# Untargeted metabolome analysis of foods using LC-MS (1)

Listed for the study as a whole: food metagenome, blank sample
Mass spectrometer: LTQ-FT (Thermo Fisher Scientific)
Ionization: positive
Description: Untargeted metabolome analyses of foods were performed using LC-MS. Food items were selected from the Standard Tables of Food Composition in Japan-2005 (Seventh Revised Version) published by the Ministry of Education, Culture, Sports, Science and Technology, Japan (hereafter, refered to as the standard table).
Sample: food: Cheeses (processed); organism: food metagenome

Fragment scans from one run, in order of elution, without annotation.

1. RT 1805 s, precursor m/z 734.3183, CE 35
Peak m/z  Height
346.1871  7
358.2154  10
441.1205  5
457.1544  14
475.2088  13
504.3063  7
542.1480  4
552.2538  14
560.3632  11
570.2435  64
588.2642  100
698.3240  5
716.3158  10

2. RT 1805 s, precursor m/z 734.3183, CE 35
Peak m/z  Height
358.1150  10
457.1255  13
458.1602  8
475.2117  15
552.3071  11
553.2410  10
560.3442  9
570.2725  60
571.2889  47
588.2961  100
589.3358  60
699.3754  7
716.3401  11
717.3853  11

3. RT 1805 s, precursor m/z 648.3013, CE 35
Peak m/z  Height
431.2006  6
449.2313  100
481.2515  9
499.3091  17
612.4111  10
630.2596  23

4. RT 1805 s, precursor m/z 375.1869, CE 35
Peak m/z  Height
340.1526  13
341.1472  11
357.1264  73
358.1326  100

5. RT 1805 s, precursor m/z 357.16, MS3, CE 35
Peak m/z  Height
132.0248  29
226.0260  25
294.1395  11
311.0487  12
312.0949  4
321.7868  25
339.1110  74
340.0593  100

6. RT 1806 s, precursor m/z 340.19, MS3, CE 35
Peak m/z  Height
294.2124  69
311.9815  33
321.7326  100

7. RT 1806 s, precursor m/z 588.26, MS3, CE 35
Peak m/z  Height
326.2037  7
328.1486  7
346.2298  22
358.1277  20
437.1804  4
441.1853  8
455.2328  7
457.2697  8
534.3355  8
552.2538  30
560.2750  7
570.2887  100

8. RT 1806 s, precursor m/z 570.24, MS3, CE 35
Peak m/z  Height
245.1118  9
326.2302  7
328.2302  9
346.2639  6
358.2038  16
423.2142  5
439.1833  9
441.0560  12
457.1175  30
524.3035  11
534.3809  13
542.2099  21
552.2344  100

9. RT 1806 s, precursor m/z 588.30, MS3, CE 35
Peak m/z  Height
298.2182  6
328.2809  7
346.2011  22
358.2014  24
437.2255  4
441.3282  10
455.2837  5
457.1260  13
524.5580  6
534.2389  12
552.2243  26
560.3181  5
570.3481  100

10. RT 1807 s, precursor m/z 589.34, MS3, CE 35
Peak m/z  Height
327.1550  6
346.3735  14
347.2792  12
358.2446  9
359.1262  13
442.1780  7
456.1070  6
457.0984  6
458.2483  9
535.2456  10
553.3745  34
561.4589  8
570.3519  29
571.3359  100

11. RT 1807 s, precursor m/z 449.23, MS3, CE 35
Peak m/z  Height
190.0044  18
199.1060  10
233.0647  32
251.1619  46
282.1603  27
300.1140  18
334.1553  5
352.2145  7
362.1266  9
387.3031  8
413.1945  100
431.1605  92

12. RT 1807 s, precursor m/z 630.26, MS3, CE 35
Peak m/z  Height
362.0718  15
431.2183  100
481.2470  4
524.1228  7
612.3230  76

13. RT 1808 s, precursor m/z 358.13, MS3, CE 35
Peak m/z  Height
131.9356  18
133.0340  10
226.0150  10
227.0145  17
294.1689  5
295.1429  9
312.0411  10
321.9630  4
322.9318  19
340.0821  76
341.0780  100

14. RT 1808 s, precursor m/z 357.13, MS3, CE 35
Peak m/z  Height
132.0312  37
226.0627  33
294.1425  17
311.0073  15
311.9843  4
321.9896  22
339.0655  71
340.1487  100

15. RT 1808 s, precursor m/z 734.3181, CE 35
Peak m/z  Height
346.2132  6
358.1685  11
441.2689  4
457.2047  14
475.1771  14
504.2990  7
534.3058  4
552.3547  12
560.3804  12
570.2599  68
588.2514  100
698.2813  5
716.3735  15

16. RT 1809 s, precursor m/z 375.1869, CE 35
Peak m/z  Height
339.1516  7
340.1041  13
357.1756  100

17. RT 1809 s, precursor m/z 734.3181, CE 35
Peak m/z  Height
346.1986  6
358.1802  8
457.1214  13
475.2394  14
504.2338  7
552.3283  13
560.3304  12
570.2528  61
571.2672  24
588.2646  100
589.2471  35
699.3433  6
716.3790  10
717.3486  8

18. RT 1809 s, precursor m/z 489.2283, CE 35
Peak m/z  Height
229.0645  5
243.2302  4
244.1420  28
246.0923  22
247.1327  12
324.1959  5
342.1873  9
358.1328  16
359.1562  12
444.2334  11
454.2300  5
455.1298  6
471.3694  41
472.2047  100

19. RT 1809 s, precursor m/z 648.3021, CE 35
Peak m/z  Height
431.1345  6
449.2881  100
481.2280  9
499.2511  15
612.2968  9
630.3228  19

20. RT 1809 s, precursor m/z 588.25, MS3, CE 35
Peak m/z  Height
326.2097  5
328.2826  6
346.1328  18
358.1706  18
441.2571  4
457.1612  9
534.4055  5
552.2294  27
560.2803  5
570.2442  100

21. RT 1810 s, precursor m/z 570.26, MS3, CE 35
Peak m/z  Height
326.2745  7
327.9492  5
346.2492  6
356.0165  5
358.0997  20
423.1700  8
439.1583  8
441.3026  9
457.1561  28
524.2455  5
525.2598  7
534.3270  19
542.1663  9
552.2491  100

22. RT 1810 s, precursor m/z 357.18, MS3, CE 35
Peak m/z  Height
131.9951  36
226.0947  26
294.2246  12
311.0191  16
322.0069  18
339.1759  92
340.1240  100

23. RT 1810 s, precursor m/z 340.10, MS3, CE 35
Peak m/z  Height
294.1724  76
312.1713  13
321.7947  100

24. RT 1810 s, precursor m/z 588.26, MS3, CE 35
Peak m/z  Height
326.2100  5
328.2319  4
346.2502  26
358.1563  16
437.1839  6
441.1793  7
455.2707  4
457.1870  9
534.3555  8
542.2910  5
552.2568  31
560.2615  4
570.2385  100

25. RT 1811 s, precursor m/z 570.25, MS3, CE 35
Peak m/z  Height
245.0797  5
326.2534  8
327.9951  6
346.1108  9
358.2119  14
423.1272  8
436.9923  5
439.2313  9
441.2143  13
457.1514  32
524.3166  7
534.2988  29
542.3218  14
552.2067  100

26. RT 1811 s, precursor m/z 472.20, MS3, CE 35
Peak m/z  Height
228.1622  4
244.1337  26
323.1764  6
324.1898  9
340.0679  4
341.2170  56
359.1598  100
385.2443  20
436.1291  5
437.1007  4
444.2651  56
454.1653  24
455.1623  28

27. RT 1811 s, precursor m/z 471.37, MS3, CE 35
Peak m/z  Height
227.5801  7
228.3104  8
242.8776  6
244.0988  11
324.0473  6
340.2083  16
341.1355  11
358.0216  31
385.3211  15
436.2874  12
437.2013  18
443.3807  15
453.2416  36
454.2192  100

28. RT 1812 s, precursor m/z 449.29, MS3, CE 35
Peak m/z  Height
189.9641  17
198.9878  8
233.0540  33
251.0948  45
282.1093  25
300.0894  19
352.1676  9
362.1433  8
387.2530  11
413.1902  100
431.2752  86

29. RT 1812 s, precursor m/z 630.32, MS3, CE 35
Peak m/z  Height
362.1656  9
413.4128  8
431.2807  100
481.3222  8
577.2162  8
594.3539  8
595.2813  8
611.2979  5
612.3792  89

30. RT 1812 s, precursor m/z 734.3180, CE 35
Peak m/z  Height
346.2464  6
358.1264  12
441.2141  5
457.1821  13
475.2081  14
504.3126  9
534.3306  4
552.3463  16
560.2883  12
570.2252  74
588.3348  100
698.3924  6
699.4218  4
716.3098  13

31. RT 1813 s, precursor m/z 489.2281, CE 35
Peak m/z  Height
229.0159  4
244.0696  27
246.1134  20
247.1580  9
324.0603  6
342.1316  8
358.1058  17
359.2373  10
444.3073  10
454.2344  5
455.3240  4
471.2333  31
472.1856  100

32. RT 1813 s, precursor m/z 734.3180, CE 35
Peak m/z  Height
358.1946  8
457.1731  15
475.1768  14
476.2752  7
504.2974  7
552.2521  12
560.2612  9
570.2313  63
571.2764  34
588.2442  100
589.2449  50
699.3282  6
716.3227  12
717.3795  12

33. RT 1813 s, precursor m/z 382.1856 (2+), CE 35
Peak m/z  Height
148.0489  6
201.0208  29
229.0308  31
373.3722  22
535.3298  100
616.3283  32

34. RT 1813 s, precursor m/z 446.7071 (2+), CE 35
Peak m/z  Height
147.9935  10
279.1948  4
312.0690  6
340.1114  16
407.2009  7
428.9234  24
437.7402  100
438.3597  10
468.3001  5
535.3479  31
596.3338  8
727.3580  80
728.4114  8
745.4482  9

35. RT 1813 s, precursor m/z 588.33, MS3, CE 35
Peak m/z  Height
326.1962  8
346.1489  14
358.1880  17
437.2180  4
441.3099  8
457.1887  9
534.4081  6
542.1909  4
552.2446  27
560.2997  5
570.3482  100

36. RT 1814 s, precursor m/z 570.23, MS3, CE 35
Peak m/z  Height
326.2207  7
346.2429  5
358.2020  22
423.1546  8
437.1941  6
439.1080  10
441.1214  14
457.1822  37
524.2802  6
525.2930  5
534.4211  34
541.7818  4
542.3856  12
552.2668  100

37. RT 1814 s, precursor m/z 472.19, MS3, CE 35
Peak m/z  Height
226.1857  6
243.9950  32
323.2517  5
324.1521  12
341.2515  47
358.4872  11
359.2184  100
385.2015  21
426.2893  5
427.2931  5
436.3831  8
444.2423  56
454.1724  36
455.2287  39

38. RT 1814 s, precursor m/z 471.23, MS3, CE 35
Peak m/z  Height
148.1495  7
228.0456  9
244.0626  13
340.1782  22
341.2159  6
357.6390  5
358.2832  34
385.2783  18
426.2810  9
436.3915  17
437.4172  26
443.2318  29
453.2987  55
454.3135  100

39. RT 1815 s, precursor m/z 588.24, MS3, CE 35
Peak m/z  Height
346.2043  18
358.1615  17
437.3146  5
441.1388  5
455.2096  6
457.0662  7
534.2923  6
542.1749  7
552.2555  22
560.5085  6
570.3193  100

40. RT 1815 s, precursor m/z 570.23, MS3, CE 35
Peak m/z  Height
326.2653  8
346.0050  9
356.1049  7
358.1992  22
423.2060  10
437.0727  7
441.1311  11
457.1117  29
507.1262  8
524.2994  9
525.1932  13
534.2407  27
542.2699  18
552.3162  100

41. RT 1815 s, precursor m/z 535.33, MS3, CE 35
Peak m/z  Height
222.1593  10
239.2919  20
240.1115  13
243.0132  6
257.2587  12
260.1237  12
370.3112  15
371.2642  21
388.4029  36
389.2311  100
390.1401  26
407.1359  54
517.3294  17
518.2693  37

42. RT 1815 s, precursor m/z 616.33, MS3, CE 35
Peak m/z  Height
388.2720  20
488.4423  7
580.4528  5
598.4644  29
599.4480  100

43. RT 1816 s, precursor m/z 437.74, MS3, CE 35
Peak m/z  Height
147.9444  23
279.1702  18
312.0536  29
321.6687  6
340.0760  71
364.4092  16
365.3819  7
389.1658  8
405.2481  21
407.1776  34
414.8758  14
419.8806  20
428.8639  100
429.8770  10

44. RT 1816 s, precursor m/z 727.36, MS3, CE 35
Peak m/z  Height
357.1844  10
371.2321  15
388.2056  33
484.1176  16
501.3759  41
578.3846  9
581.4395  31
599.3764  22
616.4147  18
651.6578  10
692.4272  16
699.3714  10
709.3678  100
710.2729  99

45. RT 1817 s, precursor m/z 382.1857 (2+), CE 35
Peak m/z  Height
147.9571  6
201.1368  33
229.0640  33
373.3620  23
535.3511  100
616.3206  35

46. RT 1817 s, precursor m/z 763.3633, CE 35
Peak m/z  Height
388.2955  11
389.1802  23
407.2805  19
467.3510  19
468.3515  20
485.4699  98
535.3218  67
581.4378  9
598.4763  29
599.4806  72
616.3106  86
648.3904  100
745.3242  18
746.4526  50

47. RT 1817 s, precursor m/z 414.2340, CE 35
Peak m/z  Height
244.1255  100

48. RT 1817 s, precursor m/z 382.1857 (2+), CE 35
Peak m/z  Height
147.9597  7
201.0673  29
228.9952  39
373.2203  20
373.8679  10
535.3624  100
536.3212  20
599.3761  4
616.3456  35
617.3353  10

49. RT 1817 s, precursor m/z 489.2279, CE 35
Peak m/z  Height
229.0715  5
243.1032  6
244.0622  26
246.1171  18
247.1074  21
324.1003  11
342.1003  15
358.2480  13
359.2398  10
444.2481  12
455.2408  4
471.2426  33
472.2124  100

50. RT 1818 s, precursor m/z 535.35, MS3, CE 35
Peak m/z  Height
239.2353  18
240.2068  21
242.9196  12
257.2337  19
259.9947  9
370.3876  14
371.2756  17
388.4131  30
389.2390  100
390.2087  28
407.2679  47
500.2734  7
517.1959  15
518.4151  33

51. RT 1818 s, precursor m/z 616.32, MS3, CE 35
Peak m/z  Height
388.2754  19
488.4250  6
501.4067  5
580.4066  8
581.4456  10
598.4658  35
599.4824  100

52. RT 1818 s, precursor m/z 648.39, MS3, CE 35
Peak m/z  Height
242.0448  20
352.3914  12
370.4857  45
388.5751  13
389.3644  82
390.2643  12
407.2289  42
416.1514  22
466.4058  19
484.2345  16
501.4480  100
535.5587  25
630.5349  22
631.5347  21

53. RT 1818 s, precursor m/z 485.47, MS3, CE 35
Peak m/z  Height
222.0890  6
370.3662  7
398.1937  5
450.3339  8
467.5495  22
468.3821  100

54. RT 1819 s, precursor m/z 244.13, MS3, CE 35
Peak m/z  Height
130.1005  11
147.0480  100
226.1563  12
227.0684  86

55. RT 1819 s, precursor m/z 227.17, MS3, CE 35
Peak m/z  Height
69.8960  100
115.9837  75
199.0671  90

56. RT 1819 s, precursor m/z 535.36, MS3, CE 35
Peak m/z  Height
222.2116  10
239.2200  24
240.1000  24
257.1510  19
259.9967  9
370.2291  12
371.2358  12
388.2178  20
389.2053  100
390.1292  16
407.2273  43
500.2993  9
517.3638  25
518.2029  38

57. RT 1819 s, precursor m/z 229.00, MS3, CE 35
Peak m/z  Height
201.1544  100

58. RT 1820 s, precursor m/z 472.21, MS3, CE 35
Peak m/z  Height
226.1139  9
244.0785  34
324.0824  6
341.1588  56
359.1617  100
385.3491  14
426.3740  5
437.2938  7
444.1572  54
454.3454  37
455.3518  32

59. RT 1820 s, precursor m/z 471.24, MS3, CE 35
Peak m/z  Height
148.1441  14
241.0676  7
244.1772  31
247.2497  11
324.1206  12
340.2664  14
358.1307  36
385.2624  20
426.4226  11
436.5353  9
437.4316  14
443.0212  15
453.2952  54
454.3493  100

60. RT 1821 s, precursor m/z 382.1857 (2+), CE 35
Peak m/z  Height
148.0615  6
201.1023  28
229.0510  33
373.2958  24
535.3520  100
599.3856  5
616.3440  38
